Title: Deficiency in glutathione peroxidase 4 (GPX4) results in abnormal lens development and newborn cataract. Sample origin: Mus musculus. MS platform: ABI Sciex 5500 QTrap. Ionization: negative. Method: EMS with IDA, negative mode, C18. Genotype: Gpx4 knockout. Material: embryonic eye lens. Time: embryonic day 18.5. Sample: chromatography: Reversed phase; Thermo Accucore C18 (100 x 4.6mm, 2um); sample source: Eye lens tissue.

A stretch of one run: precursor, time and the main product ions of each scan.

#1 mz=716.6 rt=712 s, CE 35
big peaks, above 50% of base peak: m/z 252.5; 254.6
mid-size peaks, 15-50%: m/z 252.9; 472.3; 477.4
small peaks, below 15%: m/z 253.6; 281.7

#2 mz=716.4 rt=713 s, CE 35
big peaks, above 50% of base peak: m/z 252.6; 254.7
mid-size peaks, 15-50%: m/z 280.4; 716.1
small peaks, below 15%: m/z 226.9; 281.8; 282.6; 477.6; 479.8; 495.8

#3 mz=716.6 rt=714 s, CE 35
big peaks, above 50% of base peak: m/z 254.5
mid-size peaks, 15-50%: m/z 252.8; 280.8
small peaks, below 15%: m/z 252.3; 281.5; 464.4; 548.5

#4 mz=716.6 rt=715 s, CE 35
big peaks, above 50% of base peak: m/z 252.6; 254.6
mid-size peaks, 15-50%: m/z 227.2; 280.6
small peaks, below 15%: m/z 226.2; 253.6; 255.7; 281.5; 282.5; 409.6; 568.4

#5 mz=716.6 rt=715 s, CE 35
big peaks, above 50% of base peak: m/z 252.6; 254.6; 280.7; 281.8
mid-size peaks, 15-50%: m/z 350.6; 419.4; 462.0
small peaks, below 15%: m/z 282.7; 320.2; 340.4; 421.4; 488.3; 492.7; 497.2

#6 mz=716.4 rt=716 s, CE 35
big peaks, above 50% of base peak: m/z 254.6; 280.5; 281.8
mid-size peaks, 15-50%: m/z 252.4; 252.7; 253.5
small peaks, below 15%: m/z 396.6; 471.4; 568.7

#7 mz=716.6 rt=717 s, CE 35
big peaks, above 50% of base peak: m/z 254.6
mid-size peaks, 15-50%: m/z 252.5; 716.2
small peaks, below 15%: m/z 226.6; 253.5; 280.7; 282.6; 410.4; 460.6; 477.6; 479.7; 502.3; 504.6; 596.8

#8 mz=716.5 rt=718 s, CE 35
big peaks, above 50% of base peak: m/z 254.6
mid-size peaks, 15-50%: m/z 252.6; 255.5; 280.7; 283.1
small peaks, below 15%: m/z 382.5; 416.4; 452.4; 492.5; 636.5

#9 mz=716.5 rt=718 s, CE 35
big peaks, above 50% of base peak: m/z 252.4; 254.6
mid-size peaks, 15-50%: m/z 253.7
small peaks, below 15%: m/z 281.6; 282.4; 311.3; 338.4; 428.1; 492.5

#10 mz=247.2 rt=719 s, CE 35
big peaks, above 50% of base peak: m/z 198.4; 200.5; 206.3; 226.2
mid-size peaks, 15-50%: m/z 118.0; 156.6; 174.6; 176.4; 178.4
small peaks, below 15%: m/z 130.2; 158.3; 199.0

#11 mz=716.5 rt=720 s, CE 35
big peaks, above 50% of base peak: m/z 252.6; 254.4
mid-size peaks, 15-50%: m/z 226.4; 254.8; 477.6
small peaks, below 15%: m/z 156.7; 280.3; 282.6; 552.6; 716.3

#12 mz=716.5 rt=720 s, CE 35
big peaks, above 50% of base peak: m/z 252.6; 254.7
mid-size peaks, 15-50%: m/z 400.5
small peaks, below 15%: m/z 226.8; 253.3; 314.4; 323.3; 417.5

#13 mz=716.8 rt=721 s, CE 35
big peaks, above 50% of base peak: m/z 252.5; 254.5
mid-size peaks, 15-50%: m/z 477.7
small peaks, below 15%: m/z 280.6; 316.5; 408.5; 452.4; 453.7; 479.9; 656.9; 696.7

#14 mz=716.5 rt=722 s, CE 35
big peaks, above 50% of base peak: m/z 254.6
mid-size peaks, 15-50%: m/z 252.3
small peaks, below 15%: m/z 255.5; 280.9; 466.5

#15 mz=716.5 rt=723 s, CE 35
big peaks, above 50% of base peak: m/z 252.6; 254.6
mid-size peaks, 15-50%: m/z 226.8; 255.5; 279.6; 426.4; 432.8; 452.5; 477.7; 479.6; 716.3
small peaks, below 15%: m/z 280.7; 550.3; 586.6

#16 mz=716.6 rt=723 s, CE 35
big peaks, above 50% of base peak: m/z 252.4; 254.6
mid-size peaks, 15-50%: m/z 253.3; 256.5; 480.1
small peaks, below 15%: m/z 280.7; 356.5; 450.4; 490.4; 492.6; 508.5; 596.5; 676.5; 716.6

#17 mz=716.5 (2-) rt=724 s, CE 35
big peaks, above 50% of base peak: m/z 252.7; 254.5
mid-size peaks, 15-50%: m/z 253.3; 477.7; 479.9; 716.3
small peaks, below 15%: m/z 226.5; 255.6; 258.3; 281.5; 282.4; 474.6; 488.6; 504.2

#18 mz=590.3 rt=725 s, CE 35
big peaks, above 50% of base peak: m/z 319.7

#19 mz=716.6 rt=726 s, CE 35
big peaks, above 50% of base peak: m/z 254.5
mid-size peaks, 15-50%: m/z 252.5; 280.4; 376.4; 386.7; 387.7; 528.2
small peaks, below 15%: m/z 255.1; 334.4; 352.4; 368.7; 374.4; 446.5; 497.5

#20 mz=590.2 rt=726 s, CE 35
big peaks, above 50% of base peak: m/z 319.6
small peaks, below 15%: m/z 321.0; 409.6; 429.6; 441.8; 449.6; 469.6; 489.8; 509.7

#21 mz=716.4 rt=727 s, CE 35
big peaks, above 50% of base peak: m/z 252.5; 254.7; 716.2
mid-size peaks, 15-50%: m/z 326.3; 370.6; 388.0; 461.8; 477.7; 479.8
small peaks, below 15%: m/z 280.6; 321.8; 379.6; 450.9; 596.5

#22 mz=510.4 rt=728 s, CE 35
big peaks, above 50% of base peak: m/z 449.5; 469.7; 489.7
mid-size peaks, 15-50%: m/z 389.5; 409.6; 429.6; 441.7; 447.8; 463.9
small peaks, below 15%: m/z 260.4; 306.5; 366.5; 386.3; 419.7

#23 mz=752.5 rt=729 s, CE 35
big peaks, above 50% of base peak: m/z 302.7; 752.2
mid-size peaks, 15-50%: m/z 282.6; 304.7; 464.7; 465.7; 692.2
small peaks, below 15%: m/z 268.5; 303.7; 305.6; 306.3; 334.1; 388.6; 421.9

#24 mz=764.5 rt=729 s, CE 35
big peaks, above 50% of base peak: m/z 328.6
mid-size peaks, 15-50%: m/z 254.7; 302.6; 451.7; 718.3; 764.2
small peaks, below 15%: m/z 280.6; 284.8; 310.7; 329.9; 330.6; 406.6; 433.6; 477.8

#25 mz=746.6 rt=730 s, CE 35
big peaks, above 50% of base peak: m/z 374.5; 435.7; 487.2
mid-size peaks, 15-50%: m/z 282.8; 326.7; 350.5; 370.5; 417.8; 450.3; 458.4; 478.5; 480.0; 492.6; 746.4

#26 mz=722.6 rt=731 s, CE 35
big peaks, above 50% of base peak: m/z 302.6; 435.7
mid-size peaks, 15-50%: m/z 417.7
small peaks, below 15%: m/z 195.4; 204.6; 258.6; 374.4; 374.9

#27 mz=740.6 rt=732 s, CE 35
big peaks, above 50% of base peak: m/z 278.5; 280.5; 304.8
mid-size peaks, 15-50%: m/z 305.7; 366.6; 477.6; 740.5
small peaks, below 15%: m/z 254.3; 302.6; 306.2; 373.4; 384.3; 475.8; 536.7

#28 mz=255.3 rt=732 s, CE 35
big peaks, above 50% of base peak: m/z 150.1; 170.4; 194.4; 210.3; 219.3; 234.3; 255.2
mid-size peaks, 15-50%: m/z 104.4; 142.1; 182.3; 236.6
small peaks, below 15%: m/z 171.2; 190.6

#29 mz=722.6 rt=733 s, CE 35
big peaks, above 50% of base peak: m/z 302.6; 435.7
mid-size peaks, 15-50%: m/z 258.5
small peaks, below 15%: m/z 303.6; 304.1; 374.6; 417.6

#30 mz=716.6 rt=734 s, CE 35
big peaks, above 50% of base peak: m/z 254.6; 280.6; 387.8
mid-size peaks, 15-50%: m/z 255.6; 316.1; 328.3; 386.9; 424.5; 477.9; 512.6; 568.8; 596.6; 670.2; 716.7

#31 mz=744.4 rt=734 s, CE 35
big peaks, above 50% of base peak: m/z 280.7; 281.6; 461.7; 744.2
mid-size peaks, 15-50%: m/z 252.6; 282.6; 404.7; 434.2; 450.8; 477.4; 478.8; 704.8
small peaks, below 15%: m/z 388.3; 395.4

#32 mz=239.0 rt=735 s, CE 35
big peaks, above 50% of base peak: m/z 222.4
small peaks, below 15%: m/z 154.3; 194.5; 196.4; 218.4; 223.6

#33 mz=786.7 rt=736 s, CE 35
big peaks, above 50% of base peak: m/z 786.4
mid-size peaks, 15-50%: m/z 248.4; 280.3; 281.8; 308.7; 334.4; 402.3; 402.8; 492.4; 514.5; 522.5; 542.6; 562.5; 622.6

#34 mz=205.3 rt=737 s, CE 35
big peaks, above 50% of base peak: m/z 184.3; 205.2
mid-size peaks, 15-50%: m/z 116.2; 120.3; 140.1; 164.2
small peaks, below 15%: m/z 121.2; 144.2; 148.2; 156.4; 164.6; 189.4

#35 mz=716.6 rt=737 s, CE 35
big peaks, above 50% of base peak: m/z 254.7; 280.3
mid-size peaks, 15-50%: m/z 451.7
small peaks, below 15%: m/z 252.5; 255.8; 281.6; 453.7; 477.9

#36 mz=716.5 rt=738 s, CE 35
big peaks, above 50% of base peak: m/z 254.6; 280.8
small peaks, below 15%: m/z 255.2; 386.5; 387.8

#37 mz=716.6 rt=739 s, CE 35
big peaks, above 50% of base peak: m/z 254.6; 280.7
mid-size peaks, 15-50%: m/z 371.7
small peaks, below 15%: m/z 284.4; 322.4; 386.7; 466.4

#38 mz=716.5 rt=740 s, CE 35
big peaks, above 50% of base peak: m/z 254.6; 280.6
mid-size peaks, 15-50%: m/z 451.8; 716.2
small peaks, below 15%: m/z 139.1; 252.6; 387.4

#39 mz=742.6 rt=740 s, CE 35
big peaks, above 50% of base peak: m/z 280.6
small peaks, below 15%: m/z 477.8

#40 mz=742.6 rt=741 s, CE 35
big peaks, above 50% of base peak: m/z 280.7

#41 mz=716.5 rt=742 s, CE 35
big peaks, above 50% of base peak: m/z 254.5; 280.6; 716.2
mid-size peaks, 15-50%: m/z 451.7
small peaks, below 15%: m/z 252.5; 255.5; 282.8; 449.5

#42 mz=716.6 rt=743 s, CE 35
big peaks, above 50% of base peak: m/z 254.5; 280.5
small peaks, below 15%: m/z 252.8; 281.5; 282.7; 451.6; 477.7; 512.6

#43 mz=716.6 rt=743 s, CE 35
big peaks, above 50% of base peak: m/z 254.6; 280.5
mid-size peaks, 15-50%: m/z 451.7; 716.2
small peaks, below 15%: m/z 252.6; 433.7; 477.8

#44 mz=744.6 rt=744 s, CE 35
big peaks, above 50% of base peak: m/z 280.8; 281.6
mid-size peaks, 15-50%: m/z 281.1; 282.8; 478.4; 744.3
small peaks, below 15%: m/z 331.7; 448.4; 479.8

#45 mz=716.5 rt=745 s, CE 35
big peaks, above 50% of base peak: m/z 254.7; 280.6; 451.7; 716.3
mid-size peaks, 15-50%: m/z 281.4; 477.8
small peaks, below 15%: m/z 253.0; 282.6; 351.8; 386.5; 459.7

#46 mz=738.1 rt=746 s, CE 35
big peaks, above 50% of base peak: m/z 738.2

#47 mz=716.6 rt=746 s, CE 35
big peaks, above 50% of base peak: m/z 254.6; 280.6
mid-size peaks, 15-50%: m/z 252.7; 451.7
small peaks, below 15%: m/z 282.1; 386.5; 426.7; 477.8

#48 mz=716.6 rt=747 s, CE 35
big peaks, above 50% of base peak: m/z 280.7
mid-size peaks, 15-50%: m/z 252.6; 254.4; 282.7; 386.9; 387.7

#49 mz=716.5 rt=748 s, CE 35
big peaks, above 50% of base peak: m/z 254.7
mid-size peaks, 15-50%: m/z 280.7; 282.6
small peaks, below 15%: m/z 252.6; 386.7; 387.8; 401.5; 530.6; 716.3

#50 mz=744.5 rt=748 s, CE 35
big peaks, above 50% of base peak: m/z 280.6; 281.6
mid-size peaks, 15-50%: m/z 744.2
small peaks, below 15%: m/z 282.3; 283.0; 307.7; 460.6; 461.6; 478.7

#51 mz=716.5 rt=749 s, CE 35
big peaks, above 50% of base peak: m/z 254.7; 280.5
mid-size peaks, 15-50%: m/z 252.6; 716.2
small peaks, below 15%: m/z 281.8; 282.6; 451.8; 477.7; 479.7

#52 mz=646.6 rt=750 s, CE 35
big peaks, above 50% of base peak: m/z 364.7; 389.7; 646.3
mid-size peaks, 15-50%: m/z 363.7; 365.8; 391.8; 405.7; 614.2; 616.3
small peaks, below 15%: m/z 346.6; 349.8; 366.6; 566.4; 598.2

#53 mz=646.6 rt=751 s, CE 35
big peaks, above 50% of base peak: m/z 364.7; 389.8; 391.9; 616.1; 646.3
mid-size peaks, 15-50%: m/z 346.7; 348.8; 363.8; 365.8; 366.8; 614.1
small peaks, below 15%: m/z 262.4; 407.8; 598.0

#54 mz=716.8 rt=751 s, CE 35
big peaks, above 50% of base peak: m/z 254.5; 280.6
small peaks, below 15%: m/z 252.4; 451.8; 462.0; 477.8

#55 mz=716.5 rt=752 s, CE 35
big peaks, above 50% of base peak: m/z 254.6; 280.5
mid-size peaks, 15-50%: m/z 451.7
small peaks, below 15%: m/z 140.0; 252.5; 281.4; 477.7

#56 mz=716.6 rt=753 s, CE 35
big peaks, above 50% of base peak: m/z 254.6; 280.6
mid-size peaks, 15-50%: m/z 477.6
small peaks, below 15%: m/z 252.6; 255.6; 386.5; 451.8

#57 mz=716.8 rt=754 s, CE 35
big peaks, above 50% of base peak: m/z 254.7; 280.7
mid-size peaks, 15-50%: m/z 252.6; 451.7
small peaks, below 15%: m/z 139.3; 281.6; 424.3

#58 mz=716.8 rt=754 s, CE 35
big peaks, above 50% of base peak: m/z 254.7; 280.6
mid-size peaks, 15-50%: m/z 451.7
small peaks, below 15%: m/z 252.6; 282.5; 387.7; 395.8; 452.4; 477.8; 479.5

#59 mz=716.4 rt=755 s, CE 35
big peaks, above 50% of base peak: m/z 254.6; 280.6; 716.3
mid-size peaks, 15-50%: m/z 252.5
small peaks, below 15%: m/z 303.4; 387.8; 451.5; 477.7; 479.8

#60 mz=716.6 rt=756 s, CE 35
big peaks, above 50% of base peak: m/z 280.6
mid-size peaks, 15-50%: m/z 254.5; 451.7
small peaks, below 15%: m/z 252.8; 255.7; 281.5; 281.9; 452.4; 459.4; 477.6

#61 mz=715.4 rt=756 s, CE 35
big peaks, above 50% of base peak: m/z 715.2
mid-size peaks, 15-50%: m/z 386.7

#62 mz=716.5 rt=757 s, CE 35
big peaks, above 50% of base peak: m/z 254.6; 280.6
mid-size peaks, 15-50%: m/z 252.5; 451.7; 716.2
small peaks, below 15%: m/z 281.8; 386.8; 477.9

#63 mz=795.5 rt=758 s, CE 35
big peaks, above 50% of base peak: m/z 330.7; 331.6
mid-size peaks, 15-50%: m/z 462.9
small peaks, below 15%: m/z 282.5; 333.0; 461.5; 464.6

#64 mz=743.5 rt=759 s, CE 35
big peaks, above 50% of base peak: m/z 280.6; 281.7
mid-size peaks, 15-50%: m/z 282.4; 477.8; 478.8; 743.2
small peaks, below 15%: m/z 306.8; 308.4; 356.8; 480.8

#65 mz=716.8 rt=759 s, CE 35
big peaks, above 50% of base peak: m/z 280.6
mid-size peaks, 15-50%: m/z 254.7; 451.8
small peaks, below 15%: m/z 252.5; 282.8; 283.3; 386.7

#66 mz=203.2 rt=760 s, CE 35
big peaks, above 50% of base peak: m/z 116.4; 158.4; 182.3
mid-size peaks, 15-50%: m/z 154.0; 162.2; 182.9; 184.9
small peaks, below 15%: m/z 156.3; 184.4

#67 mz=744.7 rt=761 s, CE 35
big peaks, above 50% of base peak: m/z 280.6
mid-size peaks, 15-50%: m/z 281.7; 282.5; 479.7
small peaks, below 15%: m/z 308.5; 416.4; 452.4; 478.2

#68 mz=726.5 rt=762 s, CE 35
big peaks, above 50% of base peak: m/z 280.6; 461.8
mid-size peaks, 15-50%: m/z 443.7; 726.2
small peaks, below 15%: m/z 281.6; 400.6

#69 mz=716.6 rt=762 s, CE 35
big peaks, above 50% of base peak: m/z 254.8; 280.6; 387.7
mid-size peaks, 15-50%: m/z 252.5; 386.8; 657.9
small peaks, below 15%: m/z 306.5; 371.8; 716.3

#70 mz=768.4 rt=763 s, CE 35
big peaks, above 50% of base peak: m/z 304.7
small peaks, below 15%: m/z 280.5; 302.9; 305.6; 306.1; 307.1; 384.7; 399.5

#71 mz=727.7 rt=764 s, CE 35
big peaks, above 50% of base peak: m/z 280.6; 281.6; 462.8
mid-size peaks, 15-50%: m/z 443.7
small peaks, below 15%: m/z 400.7; 414.4; 444.6; 461.8

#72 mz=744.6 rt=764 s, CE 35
big peaks, above 50% of base peak: m/z 280.7
mid-size peaks, 15-50%: m/z 282.6; 308.6; 479.7; 744.2
small peaks, below 15%: m/z 281.6

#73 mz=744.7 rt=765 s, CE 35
big peaks, above 50% of base peak: m/z 280.7
mid-size peaks, 15-50%: m/z 280.0; 282.7; 479.8; 744.4

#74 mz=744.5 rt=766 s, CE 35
big peaks, above 50% of base peak: m/z 280.6
mid-size peaks, 15-50%: m/z 282.7; 479.7
small peaks, below 15%: m/z 281.7; 308.5; 744.4

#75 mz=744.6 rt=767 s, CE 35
big peaks, above 50% of base peak: m/z 280.6
mid-size peaks, 15-50%: m/z 282.7; 479.8; 744.2
small peaks, below 15%: m/z 281.5; 461.9; 549.4

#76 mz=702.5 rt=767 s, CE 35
big peaks, above 50% of base peak: m/z 254.7; 280.6; 463.7
mid-size peaks, 15-50%: m/z 281.6; 437.6; 445.7; 702.3
small peaks, below 15%: m/z 255.4; 282.5; 376.9; 419.7; 420.2; 435.6; 436.5

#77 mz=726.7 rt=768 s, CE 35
big peaks, above 50% of base peak: m/z 280.6; 461.8
mid-size peaks, 15-50%: m/z 443.6
small peaks, below 15%: m/z 281.7; 400.8; 542.8

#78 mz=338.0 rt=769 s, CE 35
big peaks, above 50% of base peak: m/z 206.6

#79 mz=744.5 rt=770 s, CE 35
big peaks, above 50% of base peak: m/z 280.6
mid-size peaks, 15-50%: m/z 282.6; 479.8; 744.3
small peaks, below 15%: m/z 281.7; 308.5

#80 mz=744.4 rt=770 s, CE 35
big peaks, above 50% of base peak: m/z 280.6
mid-size peaks, 15-50%: m/z 282.7; 479.7; 744.3
small peaks, below 15%: m/z 281.2; 281.6; 283.4; 308.9; 478.6; 624.6

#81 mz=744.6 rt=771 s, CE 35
big peaks, above 50% of base peak: m/z 280.5
mid-size peaks, 15-50%: m/z 282.6; 479.9
small peaks, below 15%: m/z 281.5; 461.8; 477.7; 481.2

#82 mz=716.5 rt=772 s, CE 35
big peaks, above 50% of base peak: m/z 254.7; 280.5; 386.8
small peaks, below 15%: m/z 226.5; 387.4; 445.6

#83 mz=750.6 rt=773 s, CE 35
big peaks, above 50% of base peak: m/z 302.6; 330.6; 463.8
mid-size peaks, 15-50%: m/z 304.6; 435.6
small peaks, below 15%: m/z 204.7; 300.6; 303.8; 374.8; 402.7; 417.7; 445.7; 461.8; 464.6

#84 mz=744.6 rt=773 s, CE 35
big peaks, above 50% of base peak: m/z 280.6; 282.7
small peaks, below 15%: m/z 444.0; 644.7

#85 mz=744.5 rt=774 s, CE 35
big peaks, above 50% of base peak: m/z 280.7; 479.7
mid-size peaks, 15-50%: m/z 282.7; 744.2
small peaks, below 15%: m/z 139.3; 308.5; 339.6; 540.7

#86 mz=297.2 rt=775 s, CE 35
big peaks, above 50% of base peak: m/z 276.2
mid-size peaks, 15-50%: m/z 172.3; 181.4; 188.3; 192.1; 228.1; 256.4
small peaks, below 15%: m/z 118.5

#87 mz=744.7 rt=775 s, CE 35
big peaks, above 50% of base peak: m/z 280.6
mid-size peaks, 15-50%: m/z 282.7; 744.4
small peaks, below 15%: m/z 281.6; 308.7; 380.5; 461.9; 477.8; 478.5; 479.6

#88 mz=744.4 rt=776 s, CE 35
big peaks, above 50% of base peak: m/z 280.6
mid-size peaks, 15-50%: m/z 282.6; 477.7; 479.8
small peaks, below 15%: m/z 744.3

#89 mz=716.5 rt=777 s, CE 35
big peaks, above 50% of base peak: m/z 254.5; 280.6
mid-size peaks, 15-50%: m/z 252.4; 716.2
small peaks, below 15%: m/z 281.9; 380.4; 451.8; 477.8; 479.8

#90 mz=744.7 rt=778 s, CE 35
big peaks, above 50% of base peak: m/z 280.7
mid-size peaks, 15-50%: m/z 282.7; 479.8; 744.3
small peaks, below 15%: m/z 308.4

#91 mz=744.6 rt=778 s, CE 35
big peaks, above 50% of base peak: m/z 280.8
mid-size peaks, 15-50%: m/z 282.6; 308.9; 744.2
small peaks, below 15%: m/z 254.5; 283.7; 479.8; 480.1
